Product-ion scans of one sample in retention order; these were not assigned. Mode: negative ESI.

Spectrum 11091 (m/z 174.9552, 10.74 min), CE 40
<mass_to_charge>118.965 146.960 160.976 174.955</mass_to_charge>
<y>29 100 6 16</y>

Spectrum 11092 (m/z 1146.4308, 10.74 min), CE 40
<mass_to_charge>104.052 142.055 175.993 218.856 275.736 279.236 281.997 300.974 301.016 301.180 711.172</mass_to_charge>
<y>17 13 13 13 14 16 15 100 45 14 43</y>

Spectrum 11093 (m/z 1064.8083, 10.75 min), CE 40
<mass_to_charge>233.211 300.968 301.011 306.020 709.934 1011.729</mass_to_charge>
<y>23 73 100 24 62 35</y>

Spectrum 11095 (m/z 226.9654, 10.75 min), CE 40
<mass_to_charge>70.998 73.960 86.993 92.995 102.988 114.989 128.996 130.983 138.823 140.996 142.993 158.978 162.999 178.994 181.073 187.019 206.990 216.251</mass_to_charge>
<y>4 3 5 6 8 13 6 82 4 5 10 100 6 10 6 4 9 16</y>

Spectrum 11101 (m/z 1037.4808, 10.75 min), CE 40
<mass_to_charge>112.058 112.980 300.971 301.011 387.977 449.872 469.729 532.073 761.192 833.532 1010.129</mass_to_charge>
<y>30 33 54 74 36 33 34 35 31 100 33</y>

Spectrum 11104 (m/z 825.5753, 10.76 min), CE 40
<mass_to_charge>106.075 154.848 168.091 249.293 279.237 300.978 334.050 710.615 778.323</mass_to_charge>
<y>15 15 16 15 33 100 21 36 17</y>

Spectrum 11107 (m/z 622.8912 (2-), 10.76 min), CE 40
<mass_to_charge>91.485 117.597 300.963 301.006 711.963 887.576</mass_to_charge>
<y>16 13 41 100 40 14</y>

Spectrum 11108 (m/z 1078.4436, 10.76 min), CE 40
<mass_to_charge>74.902 250.159 279.234 280.921 284.961 293.867 300.974 301.016 710.663 738.524</mass_to_charge>
<y>17 21 24 19 22 19 100 39 32 25</y>

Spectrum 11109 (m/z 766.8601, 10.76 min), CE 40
<mass_to_charge>90.014 221.279 279.233 300.924 300.987 345.285 404.039 495.823 609.055 612.124 683.641 687.498</mass_to_charge>
<y>15 15 100 16 59 14 15 15 14 16 15 18</y>

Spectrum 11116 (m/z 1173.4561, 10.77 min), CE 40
<mass_to_charge>158.970 171.831 215.141 215.168 216.264 300.995 356.342 456.904 968.725</mass_to_charge>
<y>14 15 100 70 15 52 13 15 17</y>

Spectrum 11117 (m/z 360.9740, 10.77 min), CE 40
<mass_to_charge>89.023 112.985 157.011 225.001 293.184 301.001</mass_to_charge>
<y>89 24 100 11 14 59</y>

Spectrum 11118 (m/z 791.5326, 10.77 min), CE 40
<mass_to_charge>119.890 279.236 300.993 655.656 710.298 755.412</mass_to_charge>
<y>16 26 100 16 21 14</y>

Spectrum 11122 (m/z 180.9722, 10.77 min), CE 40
<mass_to_charge>112.984 149.009</mass_to_charge>
<y>100 3</y>

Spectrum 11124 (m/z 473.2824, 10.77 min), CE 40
<mass_to_charge>85.945 86.019 123.859 141.833 205.159 215.887 267.119 300.995 457.251 473.282</mass_to_charge>
<y>1 1 1 1 13 7 3 2 5 100</y>

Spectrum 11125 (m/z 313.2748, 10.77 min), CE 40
<mass_to_charge>74.989 91.021 93.001 146.961 252.991 264.988 265.256 267.239 267.269 300.969 301.012 313.275</mass_to_charge>
<y>5 23 2 1 2 2 3 1 48 4 3 100</y>

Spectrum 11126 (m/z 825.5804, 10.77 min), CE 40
<mass_to_charge>59.941 77.873 156.081 177.935 279.235 281.252 300.999 408.888 485.475 709.440</mass_to_charge>
<y>20 14 13 16 50 24 100 16 16 36</y>

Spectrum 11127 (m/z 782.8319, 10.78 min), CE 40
<mass_to_charge>162.843 300.978 319.078 473.410 710.329</mass_to_charge>
<y>19 100 21 20 46</y>

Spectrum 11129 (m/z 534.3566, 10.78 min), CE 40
<mass_to_charge>78.958 103.948 169.968 224.070 262.998 300.993 309.280 398.973 534.357</mass_to_charge>
<y>16 3 4 8 6 30 100 9 66</y>

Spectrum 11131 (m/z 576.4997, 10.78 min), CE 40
<mass_to_charge>61.938 73.981 105.034 133.030 138.073 279.234 300.991 320.262 322.280</mass_to_charge>
<y>27 23 29 100 27 39 87 26 41</y>

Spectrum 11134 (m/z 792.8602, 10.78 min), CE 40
<mass_to_charge>112.985 279.236 300.991 347.951 391.324 439.350 597.454 710.698 750.027</mass_to_charge>
<y>19 13 100 15 15 14 15 25 15</y>

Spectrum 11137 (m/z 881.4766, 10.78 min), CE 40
<mass_to_charge>110.029 125.094 227.034 300.971 301.015 517.355 543.184</mass_to_charge>
<y>24 26 23 100 93 31 33</y>

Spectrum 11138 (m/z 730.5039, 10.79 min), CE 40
<mass_to_charge>78.959 84.928 152.996 254.832 255.236 283.811 300.983 470.260 710.545 730.510</mass_to_charge>
<y>20 13 26 14 46 13 100 15 37 23</y>

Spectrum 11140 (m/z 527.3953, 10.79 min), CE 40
<mass_to_charge>112.986 153.129 197.120 215.131 255.233 300.970 301.014 335.819 473.174 527.401</mass_to_charge>
<y>63 20 59 63 100 78 60 20 21 33</y>

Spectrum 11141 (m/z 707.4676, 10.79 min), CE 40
<mass_to_charge>53.041 187.146 214.117 262.933 277.219 279.238 290.973 300.973 301.013 375.462 604.702 667.193</mass_to_charge>
<y>5 6 100 5 12 19 7 13 10 6 7 6</y>

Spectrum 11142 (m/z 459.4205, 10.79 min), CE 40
<mass_to_charge>78.959 112.986 152.995 173.788 214.015 214.048 214.082 214.123 255.237 300.972 391.231 459.421</mass_to_charge>
<y>6 5 16 3 4 4 14 17 15 6 4 100</y>

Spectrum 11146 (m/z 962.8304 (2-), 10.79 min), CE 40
<mass_to_charge>253.277 300.982 301.023 376.765 396.929 424.865 434.535 713.219 792.177</mass_to_charge>
<y>9 100 11 9 8 9 9 20 11</y>

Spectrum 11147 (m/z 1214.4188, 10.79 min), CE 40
<mass_to_charge>165.797 229.253 279.233 300.995 710.797 861.444</mass_to_charge>
<y>15 15 18 100 28 18</y>

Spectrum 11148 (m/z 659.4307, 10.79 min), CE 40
<mass_to_charge>133.030 176.982 258.160 300.976 301.020 311.680 554.600 591.441</mass_to_charge>
<y>24 13 11 83 30 11 12 100</y>

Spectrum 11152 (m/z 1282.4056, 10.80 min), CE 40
<mass_to_charge>200.021 300.999 710.193 710.317</mass_to_charge>
<y>13 100 25 26</y>

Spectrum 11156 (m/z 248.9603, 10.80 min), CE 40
<mass_to_charge>112.984 180.972</mass_to_charge>
<y>100 4</y>

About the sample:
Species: Triticum aestivum
MS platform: Thermo Q Exactive HF-X Orbitrap
Material: grain
Strain: Zhoumai 22
Method: negative polarity, C18
Extract: 80% methanol
Sample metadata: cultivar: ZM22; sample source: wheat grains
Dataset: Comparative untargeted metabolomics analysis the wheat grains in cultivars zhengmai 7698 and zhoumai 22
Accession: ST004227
